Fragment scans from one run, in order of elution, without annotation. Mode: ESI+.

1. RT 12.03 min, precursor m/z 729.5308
124.999 4,
184.073 100,
185.075 4,
340.285 5,
725.525 5

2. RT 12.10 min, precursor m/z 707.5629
184.072 100,
340.292 12,
364.259 5,
707.565 16

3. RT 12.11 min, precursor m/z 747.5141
124.938 4,
124.998 8,
146.977 15,
167.980 6,
184.072 100,
185.078 5,
311.255 5,
313.268 6,
314.271 4,
337.273 4,
338.269 5,
339.284 10,
361.273 4,
562.484 6,
604.538 5,
711.498 7,
734.566 7,
735.582 8,
744.588 12,
745.584 11

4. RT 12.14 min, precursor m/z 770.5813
146.981 19,
184.073 100,
185.075 9,
337.274 3,
339.288 4,
467.252 4,
577.519 6,
629.551 7,
630.550 3,
756.553 5,
760.588 22,
761.584 10,
762.591 3,
768.588 6

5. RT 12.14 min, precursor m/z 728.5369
109.101 6,
125.000 4,
135.117 4,
146.982 4,
184.072 100,
185.076 5,
339.289 15,
340.294 8,
390.281 4,
462.296 3,
463.291 4,
495.431 4,
587.544 8,
678.521 5,
681.499 4,
700.488 3,
724.526 7,
725.530 7,
726.540 5,
728.533 22

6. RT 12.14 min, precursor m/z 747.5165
124.998 6,
146.980 5,
184.072 100,
185.079 4,
185.987 7,
311.257 5,
313.268 9,
337.274 5,
338.274 7,
561.466 5,
603.540 7,
604.530 6,
697.469 5,
734.561 7,
735.567 8,
744.587 21,
745.582 12,
747.508 14

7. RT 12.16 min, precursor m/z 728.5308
124.997 5,
184.073 100,
185.072 5,
339.289 25,
340.291 4,
390.277 10,
391.276 4,
462.295 3,
587.540 8,
724.520 3,
725.516 5,
726.531 4,
728.529 32

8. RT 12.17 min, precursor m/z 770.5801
125.001 5,
146.980 12,
184.073 100,
185.076 8,
337.272 5,
339.289 7,
577.519 4,
599.492 9,
629.545 9,
630.549 4,
723.484 3,
756.548 6,
757.552 4,
760.585 30,
761.585 13,
762.594 4,
768.582 6

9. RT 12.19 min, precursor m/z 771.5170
124.998 3,
146.982 13,
184.073 100,
185.075 11,
339.291 3,
577.524 5,
578.512 4,
599.500 6,
600.503 5,
629.549 6,
630.553 7,
723.496 4,
756.547 8,
758.571 3,
760.586 23,
761.586 8,
762.589 5,
768.587 3

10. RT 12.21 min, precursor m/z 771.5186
125.000 4,
146.982 18,
184.073 100,
185.075 4,
337.272 4,
467.251 4,
577.516 5,
578.526 4,
599.501 11,
629.554 8,
630.547 4,
723.497 4,
756.550 4,
757.559 4,
760.582 22,
761.587 7,
762.601 4,
769.493 3

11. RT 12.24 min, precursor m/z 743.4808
109.096 8,
123.113 9,
146.979 8,
184.072 100,
185.076 7,
195.003 48,
549.485 8,
550.487 28,
551.493 21,
552.497 7,
603.530 7,
700.472 6,
726.493 5,
734.558 12,
743.481 58

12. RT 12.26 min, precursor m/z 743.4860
124.999 8,
146.985 6,
184.072 100,
185.075 6,
195.001 37,
549.483 6,
550.491 21,
551.492 12,
575.501 9,
598.481 5,
603.544 14,
604.536 5,
704.529 8,
705.520 7,
726.498 9,
734.562 6,
743.483 42

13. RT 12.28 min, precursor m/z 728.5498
135.116 7,
146.980 12,
184.073 100,
185.075 6,
292.298 7,
308.301 5,
339.288 34,
340.290 7,
390.279 12,
462.293 6,
543.439 5,
587.542 14,
588.547 6,
685.433 10,
686.439 12,
725.529 6,
726.507 26,
728.539 31

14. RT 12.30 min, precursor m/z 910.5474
184.072 6,
203.049 9,
204.183 7,
265.010 11,
266.005 5,
267.267 5,
283.017 100,
284.021 7,
341.306 11,
342.307 6,
443.242 4,
463.213 6,
605.305 4,
627.532 12,
628.535 33,
629.537 26,
630.541 6,
649.523 10,
650.523 5,
772.532 4,
906.515 4,
910.553 47

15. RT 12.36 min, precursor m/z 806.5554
125.002 3,
146.979 35,
184.071 100,
185.070 3,
265.244 7,
467.249 6,
603.536 9,
604.539 4,
625.507 9,
626.514 6,
627.520 3,
760.585 5,
784.569 5,
803.533 4,
803.639 3,
804.554 5,
806.559 6

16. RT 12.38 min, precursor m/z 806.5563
111.116 3,
124.999 4,
146.980 36,
184.070 100,
185.071 4,
441.233 3,
603.532 11,
625.510 14,
626.516 8,
749.501 5,
761.585 3,
782.565 4,
783.562 5,
802.542 6,
802.646 3,
803.526 5,
803.659 5,
804.528 7,
804.551 4

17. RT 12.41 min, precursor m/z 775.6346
124.997 7,
146.979 9,
184.072 100,
185.074 8,
635.521 3,
734.567 3,
760.585 5,
761.581 5,
772.541 5,
772.615 8,
773.526 4,
773.623 6,
775.635 9

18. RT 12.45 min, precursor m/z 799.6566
146.980 24,
184.072 100,
185.078 10,
195.001 6,
265.252 5,
365.259 5,
599.496 5,
600.506 4,
604.534 4,
619.460 4,
782.565 12,
783.567 6,
784.574 5,
786.596 6,
787.618 7,
795.515 7,
795.600 8,
796.522 5,
796.606 8,
797.527 7,
797.618 14

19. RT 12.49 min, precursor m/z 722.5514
146.980 5,
184.071 8,
314.271 4,
685.435 5,
722.553 100

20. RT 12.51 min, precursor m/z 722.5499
120.961 3,
164.006 4,
184.072 10,
313.272 4,
549.485 3,
585.471 4,
685.419 5,
720.559 6,
722.551 100

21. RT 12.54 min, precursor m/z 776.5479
124.998 3,
164.007 3,
184.071 100,
185.072 6,
186.076 3,
339.286 5,
387.286 6,
637.554 3,
760.591 3,
772.599 8,
773.528 4,
773.620 5,
774.556 6,
774.632 11,
776.555 7

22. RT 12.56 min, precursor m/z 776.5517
125.001 4,
146.980 7,
184.072 100,
185.075 7,
186.071 8,
339.296 9,
340.291 4,
372.099 3,
387.287 6,
448.327 4,
633.589 3,
637.544 4,
724.494 5,
734.576 3,
761.575 5,
772.517 4,
773.517 4,
773.616 7,
774.539 5,
774.632 17,
776.553 13

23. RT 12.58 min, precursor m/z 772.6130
124.996 6,
146.980 10,
184.073 100,
185.075 12,
195.002 3,
339.288 14,
340.293 6,
433.234 5,
434.235 4,
629.548 4,
630.552 4,
734.569 3,
756.540 8,
760.586 10,
761.598 4,
762.606 5,
769.487 4,
770.608 10,
772.618 13

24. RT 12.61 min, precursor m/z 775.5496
131.081 4,
146.984 5,
184.072 100,
185.075 9,
285.006 4,
339.288 33,
340.292 7,
341.292 4,
371.101 4,
387.287 7,
392.294 7,
601.526 5,
757.542 4,
760.591 9,
761.588 6,
771.515 6,
771.615 5,
772.519 10,
772.630 10,
773.521 5,
773.624 9,
775.558 4

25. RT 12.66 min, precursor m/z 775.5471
124.996 5,
164.007 7,
184.072 100,
185.075 5,
339.288 32,
340.286 5,
387.292 7,
388.293 5,
392.297 6,
433.234 4,
459.251 5,
599.509 4,
635.518 6,
739.529 5,
740.523 4,
760.583 12,
761.591 6,
771.504 10,
772.524 14,
772.622 20,
773.529 12,
773.625 12

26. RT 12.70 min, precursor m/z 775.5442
146.981 10,
159.119 6,
184.072 100,
185.076 5,
185.986 4,
265.258 4,
339.287 36,
340.288 8,
341.300 5,
387.286 7,
388.283 4,
392.286 7,
631.573 4,
739.525 5,
740.524 4,
760.577 7,
761.586 11,
771.519 8,
772.516 11,
772.622 16,
773.536 10,
773.620 13

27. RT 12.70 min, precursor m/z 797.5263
146.982 12,
176.989 6,
184.071 100,
185.074 12,
337.269 7,
339.285 26,
340.287 11,
341.300 6,
437.206 6,
441.228 7,
442.234 9,
459.245 16,
460.249 10,
655.571 10,
760.568 9,
782.563 9,
783.558 12,
786.584 12,
794.601 14,
795.508 8,
795.601 8,
797.529 37

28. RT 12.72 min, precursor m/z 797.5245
104.107 7,
146.979 15,
184.071 100,
185.073 7,
339.286 23,
340.292 16,
441.239 7,
459.244 25,
460.250 6,
625.518 7,
655.556 9,
656.564 6,
760.582 5,
761.596 8,
782.556 8,
783.566 8,
784.552 6,
786.597 6,
793.499 5,
794.608 12,
795.618 6,
797.527 25

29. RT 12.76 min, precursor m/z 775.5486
146.981 10,
164.006 5,
184.073 100,
185.073 6,
186.074 5,
194.999 4,
337.281 6,
339.289 44,
340.294 14,
387.288 8,
392.292 5,
589.521 4,
635.535 4,
739.536 8,
740.522 4,
758.541 5,
760.583 5,
761.587 8,
772.528 11,
772.607 9,
773.533 9,
773.625 10

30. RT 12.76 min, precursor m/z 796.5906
146.980 20,
162.959 6,
184.073 100,
185.074 12,
195.002 6,
337.274 7,
339.287 48,
340.293 32,
341.297 6,
457.236 6,
459.247 25,
460.249 11,
655.566 23,
656.570 12,
760.588 7,
776.538 10,
782.563 12,
783.581 9,
786.588 9,
787.606 10,
793.488 8,
794.597 22

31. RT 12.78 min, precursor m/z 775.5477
120.960 5,
124.997 8,
146.982 6,
167.976 5,
184.072 100,
185.074 11,
294.316 5,
337.272 5,
339.288 23,
340.294 11,
387.287 6,
388.287 5,
392.287 5,
573.478 5,
589.526 10,
735.582 5,
760.583 7,
772.532 9,
772.602 13,
773.523 8,
773.627 12,
775.538 6

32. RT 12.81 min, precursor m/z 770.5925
109.101 5,
124.998 6,
146.980 14,
166.065 6,
167.976 5,
184.072 100,
185.074 10,
195.001 6,
313.272 5,
314.278 6,
339.288 8,
578.520 6,
625.513 6,
629.530 5,
752.520 5,
756.551 12,
760.585 14,
761.598 12,
762.568 6,
768.558 6,
768.599 8,
770.592 11

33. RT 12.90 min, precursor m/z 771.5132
146.981 14,
184.072 100,
185.074 5,
195.002 72,
216.987 6,
239.238 5,
339.298 5,
577.517 10,
578.522 20,
579.523 26,
580.528 10,
600.502 6,
629.557 5,
630.563 5,
756.550 7,
757.533 6,
760.585 8,
761.600 5,
768.581 6,
769.544 6,
769.582 13,
771.513 77

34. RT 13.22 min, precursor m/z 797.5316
105.071 8,
120.967 9,
124.997 8,
146.981 13,
176.995 8,
184.073 100,
185.075 12,
195.001 54,
198.972 10,
339.287 10,
603.543 14,
604.541 24,
605.542 21,
655.562 18,
782.575 16,
783.570 11,
787.601 7,
793.505 15,
794.490 10,
795.500 8,
795.588 8,
797.531 44

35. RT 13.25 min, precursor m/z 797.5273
146.980 15,
184.071 100,
195.003 40,
198.972 8,
265.250 9,
341.308 13,
389.303 5,
603.530 7,
604.535 20,
605.551 9,
625.521 5,
653.524 5,
655.563 12,
657.580 6,
782.565 5,
783.575 6,
786.592 7,
793.490 8,
794.500 16,
794.604 17,
795.598 9,
797.526 43

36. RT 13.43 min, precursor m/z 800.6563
124.997 5,
146.981 6,
164.004 5,
184.072 100,
185.075 6,
195.000 16,
603.549 7,
604.531 5,
619.473 5,
655.572 5,
656.532 5,
769.680 4,
786.601 5,
796.528 4,
797.533 16,
798.529 9,
800.652 10

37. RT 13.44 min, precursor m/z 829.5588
146.982 5,
184.073 100,
185.075 8,
645.477 7,
646.481 4,
649.515 4,
810.507 6,
825.654 6,
826.672 8,
827.685 10,
829.568 4

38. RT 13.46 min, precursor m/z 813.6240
124.999 7,
184.072 100,
185.074 9,
186.073 4,
349.216 3,
528.251 3,
529.254 3,
809.592 7,
810.499 15,
810.589 22,
811.507 9,
811.596 8,
813.619 11

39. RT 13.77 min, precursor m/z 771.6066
125.000 4,
146.980 5,
184.073 100,
185.075 9,
195.002 13,
226.956 9,
313.273 8,
385.274 12,
390.279 6,
498.894 4,
508.291 5,
577.533 6,
578.527 6,
626.522 9,
627.522 8,
629.486 4,
723.474 7,
760.573 4,
767.538 6,
768.559 23,
769.567 15

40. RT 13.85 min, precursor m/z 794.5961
146.979 29,
167.974 6,
184.071 100,
185.073 14,
195.005 7,
339.286 16,
340.284 14,
341.305 24,
603.528 24,
605.548 11,
606.527 5,
625.516 5,
651.533 12,
652.525 6,
655.554 7,
741.529 9,
782.562 13,
783.570 9,
786.598 6,
790.522 8,
792.490 9,
794.596 27

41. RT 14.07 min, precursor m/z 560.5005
560.501 100

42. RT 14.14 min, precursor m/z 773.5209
120.963 10,
146.978 8,
164.006 19,
167.979 9,
176.992 8,
184.071 100,
185.073 15,
226.024 7,
279.262 7,
443.254 7,
463.224 7,
542.479 8,
631.495 10,
633.509 11,
725.547 8,
729.482 7,
769.489 10,
770.492 26,
770.583 9,
771.503 13,
771.588 7,
773.522 65

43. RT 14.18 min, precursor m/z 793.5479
146.981 9,
184.073 94,
185.073 10,
186.077 6,
265.251 5,
339.284 7,
341.301 4,
352.282 8,
542.494 5,
605.549 100,
606.554 50,
607.560 11,
608.560 4,
666.482 11,
667.488 4,
725.557 15,
726.555 5,
782.570 5,
789.613 6,
790.557 30,
791.559 25,
793.543 14

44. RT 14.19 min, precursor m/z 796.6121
124.999 5,
146.981 8,
167.982 5,
184.072 100,
195.004 4,
542.486 7,
543.492 5,
599.508 5,
607.553 6,
608.565 4,
656.550 4,
666.484 4,
667.499 4,
725.559 12,
726.558 12,
782.563 7,
786.575 4,
792.565 4,
793.543 7,
794.507 17,
794.595 20,
796.610 9

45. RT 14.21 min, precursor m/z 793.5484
109.100 6,
125.133 5,
135.115 6,
146.981 15,
167.979 6,
184.071 100,
185.075 6,
226.951 5,
265.247 5,
339.291 12,
352.283 15,
542.490 14,
543.493 13,
605.550 94,
606.552 52,
607.557 14,
666.488 7,
725.555 16,
782.562 6,
790.553 29,
791.559 16,
793.553 10

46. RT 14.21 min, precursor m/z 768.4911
146.978 12,
158.965 10,
164.008 9,
167.978 9,
184.073 100,
185.076 11,
185.985 12,
226.948 18,
227.961 8,
339.286 8,
542.498 9,
543.479 8,
577.511 9,
625.520 28,
626.524 13,
627.523 8,
725.454 14,
725.554 14,
764.549 11,
765.556 12,
766.536 15,
768.491 36

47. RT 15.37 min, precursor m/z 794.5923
146.980 22,
184.073 100,
185.076 16,
542.497 16,
605.534 16,
606.556 11,
607.561 6,
621.504 7,
667.471 5,
725.548 11,
726.558 5,
778.534 8,
779.546 9,
782.563 9,
784.580 8,
790.568 6,
792.584 17,
794.598 27

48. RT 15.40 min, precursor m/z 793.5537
146.978 9,
184.072 100,
185.075 13,
186.082 5,
265.246 5,
352.283 5,
605.550 19,
606.556 17,
621.495 10,
622.489 7,
651.529 4,
666.479 6,
725.557 14,
726.557 7,
745.480 6,
760.584 4,
778.543 10,
779.538 5,
782.572 12,
783.573 9,
790.568 15,
791.560 13

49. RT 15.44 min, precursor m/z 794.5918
124.997 5,
146.981 6,
184.072 100,
185.073 4,
542.489 3,
605.548 6,
606.548 4,
621.481 5,
666.483 3,
725.556 8,
745.481 3,
782.568 12,
783.562 7,
784.573 4,
786.602 4,
791.571 4,
792.580 9,
794.598 12

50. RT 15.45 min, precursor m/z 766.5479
121.098 5,
125.000 8,
146.979 15,
184.072 100,
185.075 12,
339.286 6,
542.488 10,
543.493 7,
561.490 6,
577.522 4,
621.482 8,
625.514 7,
626.517 5,
666.470 7,
725.558 14,
726.561 4,
756.548 4,
762.589 8,
763.570 5,
763.603 10,
764.549 12

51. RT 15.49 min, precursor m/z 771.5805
125.003 6,
146.979 9,
164.004 6,
184.071 100,
185.074 8,
186.081 7,
626.522 5,
725.556 4,
756.550 5,
768.555 10,
769.537 9

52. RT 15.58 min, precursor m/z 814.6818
184.072 100,
185.075 8,
812.534 3,
812.615 15,
814.693 6

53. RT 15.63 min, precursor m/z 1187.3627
146.980 10,
184.072 100,
185.073 14,
313.271 5,
621.485 9,
622.485 14,
723.496 7,
725.538 5,
745.468 8,
745.490 21,
746.481 7,
747.483 6,
782.561 28,
783.568 18,
784.573 5,
787.595 5,
804.551 52,
805.558 32,
806.568 7,
808.582 6,
809.579 8,
810.593 8

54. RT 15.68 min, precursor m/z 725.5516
146.980 19,
184.070 7,
203.178 7,
266.284 6,
267.284 6,
330.280 6,
361.273 38,
362.275 16,
364.260 37,
365.265 8,
484.282 9,
485.283 5,
542.487 40,
543.494 16,
583.502 22,
584.512 9,
666.478 11,
725.552 100

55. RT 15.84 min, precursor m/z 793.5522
146.981 4,
184.073 100,
185.076 6,
605.550 6,
606.550 4,
621.484 6,
745.477 4,
782.567 20,
783.571 10,
790.567 7,
791.577 4

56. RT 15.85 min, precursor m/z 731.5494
124.998 3,
184.072 100,
185.074 4,
731.543 6

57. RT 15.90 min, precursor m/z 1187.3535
146.980 10,
184.073 100,
185.076 14,
198.086 5,
599.505 5,
600.514 5,
621.489 17,
622.488 12,
725.569 5,
745.472 18,
746.474 9,
747.483 6,
782.567 24,
783.576 20,
784.582 11,
787.597 5,
804.552 62,
805.559 20,
806.561 10,
808.588 9,
809.589 10,
810.577 5

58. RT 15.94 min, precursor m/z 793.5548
146.980 5,
184.071 100,
185.074 8,
605.546 9,
606.547 6,
621.480 8,
622.480 4,
745.464 4,
782.566 19,
783.567 8,
784.565 4,
790.561 8,
791.570 4

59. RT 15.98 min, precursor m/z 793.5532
146.982 6,
184.072 100,
185.074 9,
186.077 4,
605.547 20,
606.548 12,
607.556 4,
621.483 9,
728.520 3,
745.473 5,
782.566 24,
783.573 13,
784.578 3,
786.597 6,
787.598 5,
790.567 14,
791.570 11,
793.560 5

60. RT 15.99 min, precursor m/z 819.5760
146.979 8,
184.072 100,
185.074 9,
621.486 7,
625.498 4,
631.548 4,
633.587 3,
645.497 3,
647.498 10,
648.500 9,
745.462 7,
760.574 3,
771.496 6,
804.545 21,
805.559 8,
806.566 5,
808.577 11,
809.580 13,
815.683 5,
816.586 13,
816.697 9,
817.583 12

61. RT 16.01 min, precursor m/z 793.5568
146.980 6,
184.073 100,
185.076 9,
605.552 19,
606.551 12,
607.553 4,
621.489 7,
622.484 4,
725.556 4,
728.530 3,
745.482 4,
782.569 16,
783.572 10,
786.597 5,
790.567 11,
791.570 9,
793.563 6

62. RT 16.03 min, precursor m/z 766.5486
104.105 4,
124.998 6,
146.980 31,
184.073 100,
185.074 13,
523.465 5,
543.490 4,
545.455 5,
577.520 7,
625.520 6,
627.530 14,
628.535 5,
706.542 15,
707.538 4,
725.555 7,
728.516 22,
729.522 7,
734.553 5,
762.592 7,
763.590 6,
764.525 8,
766.554 10

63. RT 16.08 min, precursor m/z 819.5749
146.979 5,
184.072 100,
185.077 8,
621.491 6,
622.488 4,
625.517 5,
626.524 4,
631.568 6,
647.501 7,
745.473 4,
754.536 4,
755.545 4,
771.495 5,
804.545 13,
805.557 10,
808.577 11,
809.583 8,
810.593 4,
816.588 7,
816.656 7,
816.697 7,
817.594 9

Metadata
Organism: Homo sapiens
Acquired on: maXis
Study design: Explanted lungs from three cystic fibrosis patients were sectioned and the tissue pieces extracted for untargeted LC-MS/MS metabolomics. The aim was to map the chemical environments, including drugs and microbial metabolites, within and between lungs.
Run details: extract: ethyl acetate:methanol:water 2:2:1; material: lung tissue; clinical group: cystic fibrosis
Title: Cystic Fibrosis Human lung tissue
MassIVE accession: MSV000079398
